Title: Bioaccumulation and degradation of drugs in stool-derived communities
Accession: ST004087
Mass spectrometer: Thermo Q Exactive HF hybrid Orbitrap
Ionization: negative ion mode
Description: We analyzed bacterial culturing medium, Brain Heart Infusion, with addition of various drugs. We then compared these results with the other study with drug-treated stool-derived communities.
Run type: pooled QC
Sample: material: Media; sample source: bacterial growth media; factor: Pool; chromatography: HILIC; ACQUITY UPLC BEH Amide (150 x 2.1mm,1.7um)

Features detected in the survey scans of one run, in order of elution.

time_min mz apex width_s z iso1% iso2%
2.39 427.256 2.3e5 3 - - -
2.39 356.123 2.0e5 2 - - -
2.39 231.098 1.8e5 3 - - -
2.39 336.153 1.6e5 2 - - -
2.39 243.146 1.5e5 3 - - -
2.39 429.272 1.4e5 2 - - -
2.39 440.251 1.4e5 6 - - -
2.39 277.071 1.3e5 2 - - -
2.39 334.076 1.2e5 3 - - -
2.39 427.176 1.3e6 2 1 19 -
2.39 356.183 8.3e5 3 1 14 -
2.39 174.040 7.5e5 5 - - -
2.39 279.135 6.5e5 3 - - -
2.39 241.094 5.6e5 4 1 11 -
2.39 387.150 4.9e5 2 1 20 -
2.39 819.427 4.3e5 3 1 44 -
2.39 399.163 4.2e5 2 - - -
2.39 201.124 4.2e5 2 - - -
2.39 273.088 4.1e5 2 - - -
2.39 283.069 3.4e5 2 - - -
2.39 313.114 3.2e5 6 - - -
2.39 393.200 1.9e5 1 - - -
2.39 246.088 1.8e5 2 - - -
2.39 211.072 1.7e5 4 - - -
2.39 525.304 1.6e5 2 - - -
2.39 445.169 1.4e5 2 - - -
2.39 152.048 1.3e5 2 - - -
2.40 253.119 1.6e5 3 - - -
2.40 134.864 1.5e5 6 - - -
2.40 264.055 1.5e5 3 - - -
2.41 226.131 5.1e5 2 - - -
2.41 534.297 2.6e5 2 - - -
2.41 442.144 1.4e5 2 - - -
2.41 272.136 1.4e5 3 - - -
2.41 514.325 1.4e5 4 - - -
2.42 573.362 1.0e6 2 1 28 7
2.42 406.220 8.6e5 2 1 17 -
2.42 188.056 7.5e5 6 1 9 -
2.42 502.325 6.9e5 2 1 23 -
2.42 417.199 3.3e5 2 - - -
2.42 137.986 2.8e5 3 - - -
2.42 329.133 1.9e5 2 - - -
2.42 310.078 9.2e5 2 1 9 -
2.42 728.346 7.6e5 2 1 42 12
2.42 633.326 3.9e5 4 1 28 -
2.42 157.061 3.4e5 3 - - -
2.42 132.867 2.6e5 6 - - -
2.42 368.120 2.2e5 3 - - -
2.42 431.287 2.0e5 2 - - -
2.42 335.183 2.0e5 2 - - -
2.42 374.087 1.9e5 2 - - -
2.42 100.003 1.9e5 3 - - -
2.42 337.126 1.8e5 3 - - -
2.42 159.029 1.6e5 4 - - -
2.42 71.544 1.2e5 3 - - -
2.43 219.044 8.2e5 3 - - -
2.43 202.072 5.7e5 4 - - -
2.43 349.173 3.6e5 2 - - -
2.43 399.108 2.4e5 2 - - -
2.43 447.246 2.4e5 2 - - -
2.43 112.962 2.3e5 3 - - -
2.43 232.082 2.1e5 3 - - -
2.43 251.117 1.6e5 2 - - -
2.43 123.901 1.3e5 7 - - -
2.43 369.214 1.3e5 3 - - -
2.44 387.225 8.6e5 2 1 18 -
2.44 146.045 7.3e5 3 - - -
2.44 277.119 6.1e5 3 1 20 -
2.44 343.199 3.5e5 4 1 17 -
2.44 201.051 3.4e5 3 - - -
2.44 98.024 3.3e5 3 - - -
2.44 274.120 3.2e5 2 - - -
2.44 241.083 3.0e5 3 - - -
2.44 370.137 2.9e5 3 - - -
2.44 516.250 2.9e5 3 - - -
2.44 237.099 2.4e5 2 - - -
2.44 513.304 2.2e5 2 - - -
2.44 272.125 1.9e5 3 - - -
2.44 74.024 1.7e5 2 - - -
2.44 836.433 1.7e5 2 - - -
2.44 326.109 1.6e5 2 - - -
2.44 126.055 1.5e5 2 - - -
2.44 484.278 1.4e5 3 - - -
2.44 366.108 1.4e5 4 - - -
2.44 419.207 1.3e5 3 - - -
2.44 478.241 1.2e5 5 - - -
2.44 293.974 1.0e6 3 1 10 -
2.44 448.230 6.3e5 2 - - -
2.44 301.141 6.3e5 3 1 10 -
2.44 355.162 5.6e5 3 1 16 -
2.44 397.020 5.2e5 2 - - -
2.44 369.178 3.6e5 5 - - -
2.44 351.060 3.5e5 2 - - -
2.44 156.093 3.1e5 3 - - -
2.44 367.105 2.9e5 3 - - -
2.44 335.073 2.7e5 2 - - -
2.44 287.968 2.4e5 2 - - -
2.44 283.945 2.2e5 3 - - -
2.44 334.977 2.0e5 2 - - -
2.44 273.109 1.8e5 3 - - -
